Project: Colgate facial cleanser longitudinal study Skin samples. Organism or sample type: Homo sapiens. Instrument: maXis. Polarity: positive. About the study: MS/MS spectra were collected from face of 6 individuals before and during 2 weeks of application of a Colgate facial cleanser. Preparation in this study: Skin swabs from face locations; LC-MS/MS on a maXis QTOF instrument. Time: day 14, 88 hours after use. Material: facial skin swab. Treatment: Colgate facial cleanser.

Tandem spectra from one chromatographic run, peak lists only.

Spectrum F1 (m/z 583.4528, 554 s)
- strong (above 20% of base peak): 95.052	583.451
- medium (5-20%): 113.099	135.125	177.110	188.151	207.211	239.245	257.213	260.180	303.236	310.250	311.251	313.198	313.282	327.011	327.270	397.371	400.158	413.264	431.253	438.372	462.350	533.518	566.536	567.392	580.538	581.434

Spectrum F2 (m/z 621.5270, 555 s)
- strong (above 20% of base peak): 117.089	197.227	255.266	313.310	621.531
- medium (5-20%): 101.096	113.132	118.092	127.150	141.169	175.134	233.179	247.214	256.269	282.258	289.943	291.217	314.309	371.352	429.392	477.982	540.014	564.489	619.374
- weak (below 5%): 227.931	310.230	331.239	415.980

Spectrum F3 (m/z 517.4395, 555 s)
- strong (above 20% of base peak): 171.136	199.168	515.353
- medium (5-20%): 86.100	101.059	123.077	125.094	156.104	172.141	175.138	185.151	200.170	256.239	460.265	480.407	502.466
- weak (below 5%): 261.132	515.305

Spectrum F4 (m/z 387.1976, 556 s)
- strong (above 20% of base peak): 387.196
- medium (5-20%): 98.985	137.104	137.126	155.094	219.011	251.124	291.778	327.003	327.065	327.141	353.054	355.063	385.270

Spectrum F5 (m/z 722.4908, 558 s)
- strong (above 20% of base peak): 439.199	495.264	551.334	663.449	664.463
- medium (5-20%): 99.082	117.093	141.165	157.122	171.140	199.170	327.079	328.082	363.166	383.138	440.202	496.270	552.338	607.395	608.393	665.478
- weak (below 5%): 101.070	151.105	215.160	251.050	497.276	663.564

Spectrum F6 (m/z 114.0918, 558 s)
- strong (above 20% of base peak): 114.029	114.093

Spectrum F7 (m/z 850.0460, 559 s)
- strong (above 20% of base peak): 808.000	850.043
- medium (5-20%): 117.092	175.130	233.176	543.962	675.977	809.000

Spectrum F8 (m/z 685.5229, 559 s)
- strong (above 20% of base peak): 233.176	685.519
- medium (5-20%): 87.047	99.081	101.098	110.057	115.076	117.092	175.131	176.145	255.234	267.228	307.259	349.268	369.284	385.253	393.368	541.418	579.417	683.513
- weak (below 5%): 95.082	133.083	231.151	279.176	466.351	485.363	611.395	682.496

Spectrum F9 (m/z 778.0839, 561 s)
- strong (above 20% of base peak): 693.991	694.995	736.039	737.044	778.084
- medium (5-20%): 87.041	133.085	157.088	165.122	166.028	173.126	176.104	199.170	203.145	227.198	233.177	245.941	265.948	297.926	318.694	328.201	331.208	367.263	429.948	449.958	513.981	541.963	561.969

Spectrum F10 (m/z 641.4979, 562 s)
- strong (above 20% of base peak): 641.492
- medium (5-20%): 115.075	127.144	175.106	175.133	191.127	254.181	255.228	258.164	283.210	363.316	639.478
- weak (below 5%): 233.180	299.205	311.281	366.267	394.247	395.359	405.324	462.405	501.387	505.333	529.379	553.424	581.449	614.432	627.466	638.524

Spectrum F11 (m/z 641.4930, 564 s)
- strong (above 20% of base peak): 99.117	117.091	124.090	148.118	172.138	173.096	239.206	253.225	254.254	309.291	313.276	327.225	334.271	341.261	351.261	376.283	379.213	385.227	469.302	521.258	609.503	639.493
- medium (5-20%): 191.176	323.255	608.522	639.580

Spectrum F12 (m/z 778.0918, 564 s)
- strong (above 20% of base peak): 693.993	736.037	778.080
- medium (5-20%): 115.077	117.093	118.097	155.099	215.169	225.930	233.170	245.935	459.999	467.967	561.962	564.365	695.004	737.055
- weak (below 5%): 158.127	234.167	256.964	295.260	367.264	369.114	409.937	411.260	449.966	541.976	581.961

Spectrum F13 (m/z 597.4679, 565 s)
- strong (above 20% of base peak): 597.472
- medium (5-20%): 175.134	177.106	205.105	231.196	255.237	311.315	331.353	595.482
- weak (below 5%): 87.041	117.091	172.141	204.132	223.062	247.165	248.235	261.178	299.157	299.185	308.221	326.296	327.255	355.069	491.044	541.380	563.461	580.522	582.479

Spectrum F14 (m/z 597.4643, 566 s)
- strong (above 20% of base peak): 97.068	111.078	133.088	137.098	233.183	235.167	255.162	261.170	264.276	285.147	287.185	299.277	309.305	312.283	314.303	355.065	355.300	370.326	377.323	383.276	503.392	512.283	565.307	577.470	580.136	581.421	595.469	595.547

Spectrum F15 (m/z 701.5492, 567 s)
- strong (above 20% of base peak): 701.550
- medium (5-20%): 233.180	389.256	698.985	699.536
- weak (below 5%): 99.118	117.087	123.117	173.116	173.159	175.128	175.154	197.217	249.157	257.244	279.224	283.267	351.222	356.071	369.355	396.307	438.217	438.430	447.283	487.318	505.355	545.393	698.463

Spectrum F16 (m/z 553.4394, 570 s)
- strong (above 20% of base peak): 264.264	553.438
- medium (5-20%): 97.063	99.076	117.097	161.120	193.128	195.135	235.089	241.215	245.115	261.184	327.194	339.257	378.806	471.364	495.485	506.479	507.495	510.371	518.505	519.265	533.405	533.506	535.484	536.493	537.535	550.474

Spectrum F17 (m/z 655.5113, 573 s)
- strong (above 20% of base peak): 655.516
- medium (5-20%): 96.093
- weak (below 5%): 161.118	165.091	233.152	233.177	257.098	259.101	261.137	281.230	285.291	287.156	289.109	305.255	306.145	329.323	343.155	351.261	456.237	467.346	480.338	593.490	615.912	633.513	652.577	653.386	653.485	653.533

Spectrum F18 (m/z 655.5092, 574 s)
- strong (above 20% of base peak): 655.509
- medium (5-20%): 87.045	117.092	175.133	227.208	653.526
- weak (below 5%): 109.098	124.084	156.147	193.044	198.224	199.168	214.186	233.170	261.167	289.208	296.268	351.255	365.845	369.274	387.217	421.238	423.313	455.338	492.307	499.324	577.518	653.471

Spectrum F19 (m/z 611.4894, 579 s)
- strong (above 20% of base peak): 611.482
- medium (5-20%): 157.127
- weak (below 5%): 87.042	117.095	175.138	182.152	191.130	227.199	259.148	278.252	278.285	278.300	290.174	307.263	323.302	325.158	339.286	343.327	353.216	355.061	361.345	386.245	397.293	483.930	608.575	609.384	609.476	609.557

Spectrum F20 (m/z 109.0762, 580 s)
- strong (above 20% of base peak): 98.952	109.077

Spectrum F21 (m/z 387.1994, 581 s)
- strong (above 20% of base peak): 173.088	283.154	329.000	363.179	385.252	385.289	387.201
- medium (5-20%): 250.998	283.018	299.065	338.334	341.193

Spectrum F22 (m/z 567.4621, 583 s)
- strong (above 20% of base peak): 282.280	310.311	565.567	567.461
- medium (5-20%): 89.061	234.182	243.113	281.288	283.274	299.303	311.302	327.343
- weak (below 5%): 101.059	133.086	135.115	215.159	279.284	309.326	314.296	328.180	328.339	353.268	383.274	504.454	509.356	549.430	564.000	564.344

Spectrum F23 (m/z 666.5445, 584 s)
- strong (above 20% of base peak): 283.261	666.544
- medium (5-20%): 111.054	123.079	123.120	166.116	215.166	226.211	227.203	270.252	287.947	311.298	319.234	323.140	323.262	334.275	335.271	350.261	402.339	418.326	435.168	440.202	495.261	607.386	624.482	650.561	663.373	663.449

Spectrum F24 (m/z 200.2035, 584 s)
- strong (above 20% of base peak): 200.203
- medium (5-20%): 123.081	141.129

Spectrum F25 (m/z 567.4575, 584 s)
- strong (above 20% of base peak): 282.286	310.308	565.558	567.457
- medium (5-20%): 278.281	281.295	285.278	299.301	309.328	311.309	327.332	532.505	551.534
- weak (below 5%): 124.040	161.093	228.206	255.294	267.139	278.302	279.286	283.282	300.308	312.321	314.285	328.340	535.310	549.296	565.291

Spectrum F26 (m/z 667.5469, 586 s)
- strong (above 20% of base peak): 241.214	667.551
- medium (5-20%): 105.074	107.085	121.102	135.124	139.119	157.114	213.131	276.237	282.167	283.733	294.161	305.249	311.155	334.284	350.262	365.217	386.250	418.340	448.372	459.277	487.308	530.392	650.531	663.580	665.338	665.572

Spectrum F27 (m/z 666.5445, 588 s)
- strong (above 20% of base peak): 666.543
- medium (5-20%): 97.065	141.090	142.084	148.120	163.138	187.153	189.163	213.191	227.203	241.216	242.225	257.263	262.231	265.235	270.239	274.223	281.249	332.254	349.165	350.264	385.210	402.349	418.330	554.327	663.506	664.431	664.572

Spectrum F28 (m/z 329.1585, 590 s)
- strong (above 20% of base peak): 125.092	173.135	252.988	253.012	269.098	271.277	301.140	310.310	327.251	329.163
- medium (5-20%): 253.120

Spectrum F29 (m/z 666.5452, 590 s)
- strong (above 20% of base peak): 99.081	133.086	173.116	175.127	208.138	227.200	233.179	241.223	242.229	256.232	269.250	299.067	302.246	334.272	378.235	383.283	384.307	385.256	400.201	425.342	439.218	500.278	551.329	664.435	664.526	664.567	664.606	666.553

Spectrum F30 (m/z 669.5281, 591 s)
- strong (above 20% of base peak): 669.530
- medium (5-20%): 309.276	666.552	667.537
- weak (below 5%): 93.074	110.080	113.073	141.165	184.074	188.129	205.140	231.156	290.272	323.160	324.981	332.719	352.276	355.082	359.025	367.176	371.096	407.298	481.272	558.372	589.356	651.325	651.437	667.589
